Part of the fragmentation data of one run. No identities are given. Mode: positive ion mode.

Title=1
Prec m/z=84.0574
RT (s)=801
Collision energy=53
mass, relative abundance
50.2554, 598
56.0500, 1000
57.5833, 600
75.1995, 700

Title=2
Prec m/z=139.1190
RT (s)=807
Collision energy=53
mass, relative abundance
74.0867, 67
92.0029, 56
92.1103, 1000
110.9518, 36

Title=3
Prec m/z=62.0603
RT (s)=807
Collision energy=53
mass, relative abundance
53.7284, 63
55.9290, 57
57.6359, 62
58.4407, 64
60.5459, 67
62.0603, 1000

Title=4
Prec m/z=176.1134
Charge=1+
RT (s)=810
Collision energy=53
mass, relative abundance
70.0651, 49
92.0004, 65
98.0776, 76
101.0694, 98
103.0788, 57
111.0647, 64
111.0812, 427
114.0726, 46
129.1047, 1000
131.9795, 45

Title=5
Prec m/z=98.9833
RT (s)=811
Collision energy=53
mass, relative abundance
54.7007, 456
57.1238, 406
59.6205, 494
65.6289, 556
75.6967, 603
88.3059, 582
92.0026, 1000

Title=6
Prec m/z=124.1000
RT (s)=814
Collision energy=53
mass, relative abundance
59.0680, 310
77.0913, 1000
81.0527, 62
92.0032, 53

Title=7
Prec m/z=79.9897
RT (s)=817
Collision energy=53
mass, relative abundance
59.0654, 954
62.9228, 1000
64.2524, 875
69.8251, 898
74.8668, 865

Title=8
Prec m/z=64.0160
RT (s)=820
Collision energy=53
mass, relative abundance
50.0097, 375
51.9437, 382
52.0013, 399
52.5944, 450
53.3836, 360
53.9856, 423
54.7268, 377
55.6451, 353
56.7991, 399
57.9787, 432
59.1760, 349
59.4489, 391
59.6997, 362
60.1643, 344
60.3955, 432
61.1595, 400
61.1626, 480
61.4353, 424
61.4958, 375
61.9124, 356
62.1747, 391
64.0184, 1000

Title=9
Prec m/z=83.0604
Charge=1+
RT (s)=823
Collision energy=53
mass, relative abundance
66.3561, 349
83.0605, 1000

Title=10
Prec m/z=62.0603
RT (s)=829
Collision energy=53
mass, relative abundance
55.6476, 37
55.8375, 37
62.0603, 1000

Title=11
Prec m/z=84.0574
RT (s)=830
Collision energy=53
mass, relative abundance
56.0499, 1000
84.0560, 436

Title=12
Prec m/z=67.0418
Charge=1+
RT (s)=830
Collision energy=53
mass, relative abundance
56.8768, 974
60.8269, 1000

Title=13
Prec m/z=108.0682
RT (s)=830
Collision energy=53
mass, relative abundance
62.9999, 1000
67.0418, 658
92.0013, 559

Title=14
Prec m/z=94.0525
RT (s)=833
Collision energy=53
mass, relative abundance
52.0186, 1000
60.7640, 472
61.6043, 449
92.0010, 687

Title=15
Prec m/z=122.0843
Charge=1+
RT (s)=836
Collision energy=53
mass, relative abundance
75.0757, 1000
105.0701, 152
122.0845, 203

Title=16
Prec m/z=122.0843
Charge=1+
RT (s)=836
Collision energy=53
mass, relative abundance
59.0680, 282
61.0647, 44
77.0913, 1000

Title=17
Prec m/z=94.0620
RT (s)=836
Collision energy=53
mass, relative abundance
50.1628, 522
52.0187, 1000
59.2877, 650
71.4993, 659
85.9522, 725
89.7418, 646

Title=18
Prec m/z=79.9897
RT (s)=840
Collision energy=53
mass, relative abundance
50.7176, 1000
50.9878, 767
53.1303, 857
53.3672, 792
57.1179, 807
62.2594, 966

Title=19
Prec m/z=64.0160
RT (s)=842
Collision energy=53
mass, relative abundance
64.0185, 1000

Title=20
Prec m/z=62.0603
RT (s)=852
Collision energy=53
mass, relative abundance
62.0603, 1000
62.4290, 52

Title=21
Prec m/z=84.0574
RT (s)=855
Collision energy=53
mass, relative abundance
56.0497, 1000
66.9545, 368

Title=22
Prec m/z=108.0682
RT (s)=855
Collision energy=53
mass, relative abundance
53.9463, 770
67.0414, 877
77.8760, 875
92.0028, 1000

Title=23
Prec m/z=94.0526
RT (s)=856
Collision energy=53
mass, relative abundance
52.0187, 1000
52.2370, 397
54.7428, 372
71.2884, 414

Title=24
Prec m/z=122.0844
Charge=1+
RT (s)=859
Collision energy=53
mass, relative abundance
59.0680, 314
67.5898, 57
77.0913, 1000
81.0532, 98
83.6671, 67
86.6981, 61
88.7922, 59
116.1950, 73
118.2263, 60

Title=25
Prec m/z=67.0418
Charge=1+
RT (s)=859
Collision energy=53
mass, relative abundance
54.7540, 738
57.9953, 791
62.9324, 1000

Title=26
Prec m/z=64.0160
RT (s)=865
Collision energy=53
mass, relative abundance
50.5642, 272
59.2176, 262
64.0183, 1000

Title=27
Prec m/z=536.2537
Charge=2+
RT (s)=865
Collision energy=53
mass, relative abundance
84.0443, 69
87.0553, 22
95.0494, 23
95.0603, 21
102.0554, 20
103.0543, 23
112.0871, 46
115.0543, 61
117.0575, 56
125.0711, 52
130.0651, 239
132.0807, 157
142.0653, 23
144.0808, 42
159.0915, 211
160.0758, 24
170.0600, 58
195.0766, 27
196.5926, 20
240.0972, 21
256.1442, 30
455.2316, 23
462.7231, 19
527.7401, 25
536.2539, 1000
748.1413, 23
780.2719, 26
1054.8424, 19

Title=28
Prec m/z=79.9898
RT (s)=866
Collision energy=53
mass, relative abundance
68.0801, 1000

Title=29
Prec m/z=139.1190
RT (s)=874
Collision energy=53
mass, relative abundance
51.8222, 41
54.5209, 39
64.5132, 40
65.7142, 38
74.0866, 84
77.1155, 46
92.1103, 1000
139.1224, 54

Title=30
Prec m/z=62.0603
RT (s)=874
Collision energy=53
mass, relative abundance
62.0603, 1000
62.2348, 77

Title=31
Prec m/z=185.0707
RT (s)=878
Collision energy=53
mass, relative abundance
56.0498, 46
57.0532, 74
58.0653, 44
59.0687, 53
60.0811, 92
61.0844, 132
71.0730, 104
72.0764, 321
86.0964, 38
87.0998, 947
98.9842, 1000
105.1103, 44
124.9999, 536
126.0033, 322

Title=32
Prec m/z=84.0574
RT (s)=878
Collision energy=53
mass, relative abundance
56.0498, 1000
74.9080, 597
78.8874, 639

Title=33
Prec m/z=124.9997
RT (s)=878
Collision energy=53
mass, relative abundance
50.0478, 137
51.9408, 150
56.9233, 132
60.0568, 800
78.0672, 1000
84.0444, 484
92.0020, 402

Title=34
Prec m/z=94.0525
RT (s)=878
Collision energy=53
mass, relative abundance
50.8159, 344
52.0186, 1000
54.2673, 302
54.4132, 330
55.8822, 313
67.0419, 561

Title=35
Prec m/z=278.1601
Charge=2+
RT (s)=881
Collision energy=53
mass, relative abundance
56.0499, 33
63.0570, 31
70.0653, 1000
75.1735, 34
84.0811, 187
103.8680, 32
122.8360, 31
144.1024, 42
161.1275, 38
199.1077, 79
203.3629, 34
218.6855, 33
227.1035, 38
271.3040, 35
278.1609, 256
329.2175, 90
370.3971, 32
421.8399, 35

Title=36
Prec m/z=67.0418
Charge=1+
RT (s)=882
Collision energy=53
mass, relative abundance
50.7575, 779
51.5794, 1000
56.5551, 745
62.4204, 858
64.4558, 835

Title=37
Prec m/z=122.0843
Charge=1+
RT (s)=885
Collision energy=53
mass, relative abundance
50.5495, 43
55.1166, 48
59.0680, 322
77.0913, 1000
90.9623, 49

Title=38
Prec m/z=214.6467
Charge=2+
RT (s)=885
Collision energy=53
mass, relative abundance
70.0653, 1000
84.0812, 304
86.0967, 785
92.0024, 292
115.2101, 147
244.1654, 232
388.2896, 201

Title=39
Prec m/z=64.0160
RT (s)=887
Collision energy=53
mass, relative abundance
64.0186, 1000

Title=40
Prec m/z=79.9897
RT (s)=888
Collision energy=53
mass, relative abundance
52.0185, 739
73.5459, 1000

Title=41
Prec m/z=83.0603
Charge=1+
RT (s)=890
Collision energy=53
mass, relative abundance
56.5216, 287
83.0604, 1000

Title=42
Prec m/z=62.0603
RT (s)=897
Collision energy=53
mass, relative abundance
52.5507, 40
55.0187, 40
62.0603, 1000

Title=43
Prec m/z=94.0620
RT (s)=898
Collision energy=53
mass, relative abundance
52.0183, 1000
66.5344, 565
70.7845, 598
85.7178, 559
92.4809, 578

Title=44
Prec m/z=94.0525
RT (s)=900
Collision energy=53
mass, relative abundance
52.0185, 1000
57.9817, 712
58.2382, 617
58.7342, 662
82.7132, 738
84.2596, 692

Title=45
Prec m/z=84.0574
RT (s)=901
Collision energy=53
mass, relative abundance
52.7031, 916
59.6505, 1000
62.6834, 990
69.5661, 935

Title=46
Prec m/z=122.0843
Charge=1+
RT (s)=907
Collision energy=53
mass, relative abundance
53.0348, 56
59.0680, 294
61.0649, 52
77.0913, 1000

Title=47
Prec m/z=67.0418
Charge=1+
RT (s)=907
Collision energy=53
mass, relative abundance
54.0668, 896
56.6181, 801
58.6900, 1000
59.9859, 963
62.4550, 831

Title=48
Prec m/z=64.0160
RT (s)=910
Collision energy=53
mass, relative abundance
53.1556, 347
60.1601, 339
64.0186, 1000

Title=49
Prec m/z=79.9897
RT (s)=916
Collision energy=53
mass, relative abundance
58.3257, 938
65.3836, 995
75.2343, 1000

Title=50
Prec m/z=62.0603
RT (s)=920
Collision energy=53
mass, relative abundance
51.1913, 45
54.2692, 43
55.9049, 47
62.0603, 1000

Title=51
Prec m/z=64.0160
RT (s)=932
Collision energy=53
mass, relative abundance
54.2958, 500
58.8783, 401
59.0929, 365
62.5038, 359
64.0184, 1000

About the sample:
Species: Mus musculus
Instrument: Thermo Q Exactive Orbitrap
Time: 4 h after injection
Treatment: vehicle (saline)
Material: duodenum intestinal content
This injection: sample source: Intestinal content; chromatography: HILIC; Merck SeQuant ZIC-HILIC (150 x 2.1 mm, 5 µm); treatment group: Vehicle
Study: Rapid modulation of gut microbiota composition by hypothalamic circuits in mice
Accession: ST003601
